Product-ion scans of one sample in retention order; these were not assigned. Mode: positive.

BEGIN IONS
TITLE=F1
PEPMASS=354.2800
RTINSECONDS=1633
103.001 999
175.027 744
266.934 84
309.173 38
336.323 92
337.204 344
END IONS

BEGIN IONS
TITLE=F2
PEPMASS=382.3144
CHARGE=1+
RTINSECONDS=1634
103.036 999
137.078 23
175.021 549
238.207 26
292.233 20
319.271 42
321.990 61
323.224 78
324.150 25
336.018 21
337.275 306
338.342 47
340.112 22
346.203 35
350.232 26
364.216 376
365.260 117
END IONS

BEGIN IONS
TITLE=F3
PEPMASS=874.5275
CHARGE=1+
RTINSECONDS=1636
505.443 39
601.792 63
602.441 129
603.654 53
658.484 41
686.612 47
689.694 999
702.717 41
707.700 46
714.466 92
733.737 60
754.721 55
756.746 70
772.459 82
773.510 760
786.671 95
787.636 408
806.644 44
814.744 107
815.545 82
816.514 45
824.901 53
831.545 43
838.662 96
840.528 35
842.766 41
856.600 541
857.799 83
END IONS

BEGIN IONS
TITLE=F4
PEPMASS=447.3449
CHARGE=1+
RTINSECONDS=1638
99.130 176
109.077 21
141.084 644
149.029 74
167.057 74
251.160 21
279.102 112
289.084 999
303.294 24
307.243 422
335.226 264
342.181 25
377.436 21
383.279 24
384.311 35
387.232 71
389.357 33
402.383 66
403.276 23
429.385 267
430.369 66
431.128 612
END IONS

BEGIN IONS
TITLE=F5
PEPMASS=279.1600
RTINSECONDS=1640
109.120 43
137.134 31
148.932 308
163.098 24
165.164 42
167.057 89
204.984 999
205.866 32
206.922 30
219.260 37
221.111 59
223.197 48
235.179 34
243.223 81
251.184 66
261.145 528
262.170 30
END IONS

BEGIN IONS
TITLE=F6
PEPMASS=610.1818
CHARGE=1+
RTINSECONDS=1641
91.056 21
147.064 42
149.044 466
167.055 101
184.072 70
221.083 555
225.041 77
239.094 289
266.997 178
268.974 30
281.050 337
285.008 999
299.060 451
326.964 43
339.037 26
344.975 174
355.068 957
359.028 30
400.982 284
415.035 71
418.993 181
END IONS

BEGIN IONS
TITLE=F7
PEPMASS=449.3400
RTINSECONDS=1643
123.017 53
141.162 53
142.119 49
193.068 34
275.105 42
277.160 41
290.109 41
291.221 84
313.218 58
317.155 39
328.071 42
330.240 35
351.095 45
363.898 39
365.200 64
373.339 42
375.321 48
385.313 48
386.228 112
389.332 193
391.224 184
393.060 246
403.243 119
404.198 270
413.300 131
431.306 999
432.239 181
433.133 184
END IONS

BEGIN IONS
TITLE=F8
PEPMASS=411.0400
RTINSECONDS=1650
104.992 21
175.014 22
217.017 999
231.077 47
327.077 22
329.241 275
355.201 26
END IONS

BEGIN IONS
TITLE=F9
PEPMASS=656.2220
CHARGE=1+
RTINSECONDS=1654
206.953 77
222.980 239
267.165 23
281.092 24
297.051 72
354.998 325
371.051 999
372.048 47
389.114 45
392.263 26
429.035 43
445.105 340
519.131 21
575.508 27
577.320 26
592.623 58
593.268 255
596.462 22
598.381 32
600.305 22
611.473 26
638.429 65
639.601 37
END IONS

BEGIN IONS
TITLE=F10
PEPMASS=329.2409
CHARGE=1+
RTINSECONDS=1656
99.030 22
137.102 58
174.948 63
176.990 40
183.104 41
195.096 42
197.097 55
209.189 29
213.105 26
229.164 26
239.107 31
245.164 26
250.986 446
252.040 41
252.969 999
253.723 39
255.130 129
267.212 22
268.215 200
269.133 61
270.138 28
271.150 21
276.283 22
283.226 37
284.185 157
293.338 42
311.133 382
312.264 81
END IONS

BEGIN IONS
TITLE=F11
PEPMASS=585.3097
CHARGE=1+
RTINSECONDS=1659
194.953 990
279.200 116
297.297 90
309.224 85
339.130 89
341.339 99
391.274 71
433.440 84
455.172 102
486.417 110
487.546 110
504.436 111
509.543 141
511.371 117
513.231 89
522.194 551
524.361 97
525.243 176
526.567 97
527.363 279
539.515 125
540.379 479
549.654 98
553.199 104
566.790 185
567.429 999
568.395 371
570.278 114
END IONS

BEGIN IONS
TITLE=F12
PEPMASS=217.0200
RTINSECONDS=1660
88.993 22
95.094 26
100.996 21
115.123 118
119.077 26
125.004 26
129.047 95
133.092 39
143.166 30
149.148 22
155.067 445
156.067 36
157.116 694
157.968 254
159.067 36
162.102 67
171.198 81
172.115 135
173.010 999
175.084 152
175.907 258
176.795 34
189.219 53
193.913 24
199.138 904
200.092 132
END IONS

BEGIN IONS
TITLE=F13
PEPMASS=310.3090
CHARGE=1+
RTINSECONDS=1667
109.065 69
123.121 73
139.110 56
151.132 58
152.064 54
163.881 48
175.042 94
206.257 60
207.105 79
222.201 78
224.962 53
229.123 53
235.135 48
239.294 88
247.223 58
250.159 108
251.071 58
252.280 96
257.051 50
265.192 429
268.785 234
274.242 195
275.311 354
280.864 93
282.175 101
292.184 999
293.253 880
293.939 64
END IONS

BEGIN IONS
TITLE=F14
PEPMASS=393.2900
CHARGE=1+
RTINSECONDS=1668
109.054 37
113.082 384
114.057 278
115.112 52
123.106 29
148.955 853
149.954 705
150.986 488
154.932 259
166.988 142
168.024 134
169.065 123
234.185 31
239.161 43
249.028 34
261.298 94
262.221 173
263.178 194
279.153 198
280.157 666
281.136 999
333.393 59
335.236 39
339.285 33
348.340 29
357.323 67
375.327 575
376.303 66
END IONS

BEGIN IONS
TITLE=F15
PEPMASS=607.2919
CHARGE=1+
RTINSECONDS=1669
216.989 154
323.226 238
413.249 999
414.013 64
589.555 34
END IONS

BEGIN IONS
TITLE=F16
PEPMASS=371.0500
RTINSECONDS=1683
128.958 136
146.996 99
194.981 227
241.213 105
253.003 20
259.194 354
268.312 23
268.954 31
286.938 24
295.016 101
311.237 174
312.379 47
313.099 25
325.305 38
326.183 45
328.998 999
353.016 333
354.184 36
355.042 184
END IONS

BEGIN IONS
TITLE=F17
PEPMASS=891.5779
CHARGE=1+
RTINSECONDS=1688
219.150 239
409.363 201
440.165 185
468.273 137
505.279 466
506.260 742
507.416 526
524.342 184
552.394 148
592.317 156
607.214 246
608.404 192
706.714 611
759.551 151
770.687 393
788.574 158
804.667 572
806.631 295
828.697 202
831.642 146
832.796 173
833.688 214
845.688 137
855.621 223
859.809 200
861.787 356
873.573 999
874.496 175
END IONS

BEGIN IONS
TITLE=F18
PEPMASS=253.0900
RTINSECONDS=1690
98.980 20
113.069 22
115.010 27
121.077 23
123.158 26
126.989 34
137.061 47
141.127 71
143.139 32
157.172 21
165.174 41
168.948 48
179.201 27
183.108 21
193.098 182
195.049 540
197.101 157
207.254 77
208.166 24
211.022 637
217.234 181
217.988 22
219.119 24
225.208 60
235.164 999
236.024 60
END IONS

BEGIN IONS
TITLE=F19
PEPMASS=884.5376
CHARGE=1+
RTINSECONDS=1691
142.948 24
184.072 112
465.237 44
513.234 128
797.501 999
END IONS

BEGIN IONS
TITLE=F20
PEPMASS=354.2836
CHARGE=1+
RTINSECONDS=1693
103.055 999
175.016 727
309.221 61
336.313 129
337.205 342
END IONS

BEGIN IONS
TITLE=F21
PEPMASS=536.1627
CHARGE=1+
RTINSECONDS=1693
100.112 28
147.065 37
149.044 601
167.054 130
221.083 126
223.062 109
225.042 40
239.094 50
281.050 808
299.060 999
326.963 53
341.016 105
344.975 252
355.068 32
359.027 157
415.035 453
503.104 23
END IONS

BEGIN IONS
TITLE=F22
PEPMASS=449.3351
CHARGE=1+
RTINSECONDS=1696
141.164 51
142.127 60
155.036 46
285.034 43
290.196 38
291.232 42
309.322 54
313.280 55
349.274 33
361.349 66
365.030 43
368.344 35
371.333 39
375.335 40
386.260 62
389.318 279
390.294 40
391.209 89
393.177 89
403.308 81
404.232 224
405.211 67
407.147 45
413.439 83
417.397 77
431.274 999
432.485 160
433.144 114
END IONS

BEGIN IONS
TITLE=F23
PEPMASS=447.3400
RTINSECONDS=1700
141.042 615
149.000 77
167.001 54
205.122 24
223.123 20
289.042 999
307.250 408
331.272 21
335.219 30
373.346 20
384.207 30
387.268 51
389.335 30
401.362 29
402.412 93
411.403 27
429.392 241
430.431 156
431.108 763
END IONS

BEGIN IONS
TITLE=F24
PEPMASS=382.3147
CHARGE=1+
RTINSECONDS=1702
103.027 999
175.110 475
214.141 22
220.074 23
222.113 25
308.197 30
319.217 79
322.189 74
323.234 307
324.203 56
337.195 326
341.195 66
346.278 61
347.313 66
364.166 500
365.172 140
END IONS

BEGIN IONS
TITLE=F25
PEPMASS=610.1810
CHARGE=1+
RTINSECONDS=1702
149.044 163
167.054 35
221.083 281
225.041 21
239.094 143
266.997 52
281.050 160
285.008 290
299.060 186
344.974 47
355.068 999
400.983 114
415.034 95
418.993 60
489.055 21
END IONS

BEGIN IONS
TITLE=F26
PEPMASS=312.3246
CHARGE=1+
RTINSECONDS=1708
81.089 46
123.166 54
127.099 46
144.173 33
162.153 35
183.109 112
201.214 34
206.934 73
208.192 46
214.243 53
222.122 63
224.186 33
227.029 87
234.290 44
239.195 97
252.319 57
253.274 100
254.317 60
255.174 66
258.274 38
266.248 34
267.265 538
268.066 98
270.286 106
276.301 114
277.295 105
294.272 999
295.294 598
END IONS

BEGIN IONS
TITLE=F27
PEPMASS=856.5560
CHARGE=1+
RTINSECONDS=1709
104.106 37
124.937 71
124.999 45
142.947 67
184.072 999
207.996 29
305.978 29
463.216 66
465.233 325
485.201 425
769.470 868
END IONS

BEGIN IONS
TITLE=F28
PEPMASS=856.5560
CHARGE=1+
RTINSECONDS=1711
184.051 39
572.247 39
671.599 168
769.522 999
770.594 62
820.922 22
838.717 269
END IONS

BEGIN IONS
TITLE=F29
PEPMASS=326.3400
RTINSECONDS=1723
163.149 138
175.001 148
179.114 22
183.174 28
193.171 27
195.097 34
200.033 27
209.031 31
222.218 26
226.973 24
238.232 29
241.156 36
250.939 999
256.293 51
263.160 65
267.177 90
278.309 27
280.332 31
281.198 288
284.150 149
285.023 24
290.216 140
291.731 24
294.228 36
298.308 31
308.294 502
309.333 255
314.950 21
END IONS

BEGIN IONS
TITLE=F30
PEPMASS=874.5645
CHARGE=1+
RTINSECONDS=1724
437.329 26
524.375 39
590.352 78
630.367 34
642.493 37
689.654 999
690.742 27
732.665 32
733.694 28
744.380 54
751.590 27
754.547 32
759.135 32
770.615 36
776.688 38
786.396 34
787.602 374
788.557 40
800.330 40
807.764 31
814.887 39
815.637 66
816.729 53
818.542 45
842.589 28
844.411 30
856.567 363
857.574 37
END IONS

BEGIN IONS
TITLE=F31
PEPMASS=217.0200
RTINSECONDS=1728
95.053 33
98.938 44
107.098 37
111.144 53
115.046 68
117.107 25
123.121 88
129.070 154
135.010 24
147.151 71
149.038 39
155.061 630
155.981 64
157.034 994
158.054 195
173.119 944
175.114 114
176.002 454
186.915 23
189.146 98
190.124 29
199.119 999
200.159 34
END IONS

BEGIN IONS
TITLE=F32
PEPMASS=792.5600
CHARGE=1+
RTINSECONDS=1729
509.333 26
605.548 115
606.624 201
607.558 999
608.631 21
651.573 61
774.574 96
775.436 20
END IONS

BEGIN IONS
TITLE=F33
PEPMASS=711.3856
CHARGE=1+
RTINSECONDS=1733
211.128 55
275.157 52
341.199 57
399.990 68
407.333 59
410.357 60
425.477 87
465.242 51
523.623 101
525.505 48
526.460 52
543.310 49
565.548 52
581.434 105
587.682 55
588.489 58
593.660 46
612.748 51
613.500 290
616.034 47
619.789 68
648.508 196
651.450 105
653.430 999
663.637 72
666.579 248
693.379 420
694.567 120
END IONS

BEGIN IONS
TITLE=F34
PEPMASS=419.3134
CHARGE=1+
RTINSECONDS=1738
127.133 649
149.082 56
182.876 28
255.232 36
261.261 45
265.308 117
275.080 999
275.997 30
289.345 30
293.136 420
327.229 34
333.134 32
337.169 31
338.297 33
347.156 48
356.380 59
359.406 82
361.286 57
363.275 54
373.119 51
374.266 147
375.113 33
377.278 39
383.315 38
400.386 31
401.315 450
402.377 91
403.885 34
END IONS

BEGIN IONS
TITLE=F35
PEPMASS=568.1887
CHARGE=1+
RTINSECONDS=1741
371.121 314
487.457 23
503.208 48
505.504 76
510.479 25
519.120 999
522.631 29
523.376 205
549.680 22
550.491 128
551.560 39
END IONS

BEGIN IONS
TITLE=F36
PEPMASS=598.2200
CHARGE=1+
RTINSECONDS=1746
357.143 33
371.105 106
372.106 107
373.083 286
447.212 25
505.160 75
520.150 85
521.158 999
535.458 24
END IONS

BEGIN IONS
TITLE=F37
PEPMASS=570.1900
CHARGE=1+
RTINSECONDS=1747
300.972 25
311.239 22
367.674 23
371.149 135
372.033 63
373.043 221
385.257 30
455.383 24
465.201 23
478.495 24
479.241 23
483.327 25
488.564 24
489.423 69
507.343 97
510.264 45
512.285 21
520.218 47
521.142 999
522.164 33
523.058 33
524.507 36
525.475 96
552.207 163
553.449 241
END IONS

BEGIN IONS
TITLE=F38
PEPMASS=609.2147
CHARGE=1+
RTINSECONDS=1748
195.012 118
217.070 93
267.184 156
271.190 162
283.171 108
367.140 106
377.208 111
389.424 96
415.207 106
466.415 113
479.350 135
509.404 118
510.323 140
511.589 149
533.044 113
535.420 92
545.655 110
546.564 116
549.340 383
550.366 92
551.401 235
563.531 272
564.544 317
573.648 154
590.457 330
591.504 999
592.495 255
597.593 150
END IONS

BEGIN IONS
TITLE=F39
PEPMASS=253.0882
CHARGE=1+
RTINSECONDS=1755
83.096 22
111.115 28
123.030 38
135.176 31
141.042 30
149.106 50
151.108 68
155.203 30
165.157 36
169.023 88
171.144 43
175.078 68
177.083 66
183.084 31
193.107 232
194.955 772
196.997 45
207.132 116
210.998 761
211.983 22
217.206 168
225.245 85
235.170 999
236.084 26
END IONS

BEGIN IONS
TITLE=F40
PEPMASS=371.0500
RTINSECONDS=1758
128.997 93
147.020 76
195.017 78
241.206 95
259.191 270
295.101 41
311.028 50
325.277 25
329.002 349
353.177 87
355.060 999
355.685 74
END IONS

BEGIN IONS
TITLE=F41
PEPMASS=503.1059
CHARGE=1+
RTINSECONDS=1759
147.065 80
149.044 999
167.054 212
221.083 211
239.094 91
281.050 629
299.060 739
324.982 23
326.964 121
341.016 133
344.974 480
348.362 34
359.027 190
415.034 299
END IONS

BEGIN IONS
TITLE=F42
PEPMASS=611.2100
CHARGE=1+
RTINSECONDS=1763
128.084 25
149.044 226
167.053 35
221.083 329
222.084 175
239.093 130
240.095 67
267.000 41
267.999 36
276.152 26
281.049 187
282.051 79
285.008 277
286.008 198
299.061 180
300.060 164
344.974 44
345.974 48
355.068 723
356.069 999
358.911 25
400.981 63
401.983 129
415.036 36
416.035 106
418.999 31
419.995 65
490.056 35
END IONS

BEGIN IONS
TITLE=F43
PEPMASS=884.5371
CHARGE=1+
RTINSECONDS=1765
128.037 21
184.072 147
210.780 24
353.421 22
465.235 35
513.232 150
613.329 23
797.501 999
END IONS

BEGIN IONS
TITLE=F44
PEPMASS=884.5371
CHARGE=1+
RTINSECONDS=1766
681.866 21
699.635 139
797.547 999
798.487 62
826.427 21
848.576 35
866.058 23
866.683 150
END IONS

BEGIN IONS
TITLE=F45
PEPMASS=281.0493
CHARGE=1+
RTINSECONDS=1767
95.085 5
109.101 6
137.082 8
179.092 17
221.139 16
248.986 5
263.212 5
265.018 206
266.998 53
281.050 999
END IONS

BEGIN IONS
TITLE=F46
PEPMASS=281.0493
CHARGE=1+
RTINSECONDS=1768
111.058 43
123.089 59
127.118 21
143.087 27
151.033 29
153.182 37
167.194 21
193.066 37
203.152 27
207.148 48
211.252 41
221.180 200
221.954 29
223.169 86
225.203 47
235.217 101
239.295 32
245.167 196
246.149 22
253.135 30
263.202 999
264.243 68
END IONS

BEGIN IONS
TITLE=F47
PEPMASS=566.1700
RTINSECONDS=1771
183.972 131
217.260 23
223.168 23
281.213 23
313.370 50
329.353 23
348.237 27
371.125 26
372.166 157
422.355 34
423.292 25
436.019 59
448.406 36
450.549 41
461.304 31
468.523 55
485.537 40
503.513 123
506.414 75
508.503 25
520.538 135
521.270 403
522.207 27
547.464 94
548.463 999
549.543 94
END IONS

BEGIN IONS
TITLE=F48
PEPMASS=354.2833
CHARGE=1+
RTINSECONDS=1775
103.024 999
175.055 692
267.018 36
309.206 35
336.296 100
337.236 321
END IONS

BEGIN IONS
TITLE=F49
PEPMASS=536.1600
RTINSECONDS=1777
147.065 35
149.044 499
167.054 98
221.083 112
223.062 94
225.042 29
239.094 49
281.050 802
297.081 27
299.060 999
326.964 38
341.016 109
344.974 154
355.068 21
359.027 162
415.034 608
503.104 79
END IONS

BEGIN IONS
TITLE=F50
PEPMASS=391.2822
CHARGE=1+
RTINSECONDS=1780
71.091 108
113.086 323
148.964 973
166.974 199
233.064 28
247.062 76
260.994 210
275.107 80
279.076 999
373.298 53
END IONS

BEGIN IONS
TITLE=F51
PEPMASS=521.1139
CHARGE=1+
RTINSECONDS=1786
169.163 41
206.977 53
222.966 242
253.086 33
280.974 496
283.059 69
296.958 194
298.883 228
341.247 49
366.411 206
385.208 37
446.503 33
447.425 61
451.375 34
457.687 68
458.423 83
460.393 35
461.333 112
463.416 115
475.335 189
476.288 160
477.366 50
485.437 90
489.129 43
502.398 999
503.374 972
504.388 150
505.158 143
END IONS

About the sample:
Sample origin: Mus musculus
MS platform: LTQ Orbitrap Velos
Sample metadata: time: 4 days; method: lipidomics LC-MS/MS positive mode, LTQ Orbitrap Velos; material: lung
Project: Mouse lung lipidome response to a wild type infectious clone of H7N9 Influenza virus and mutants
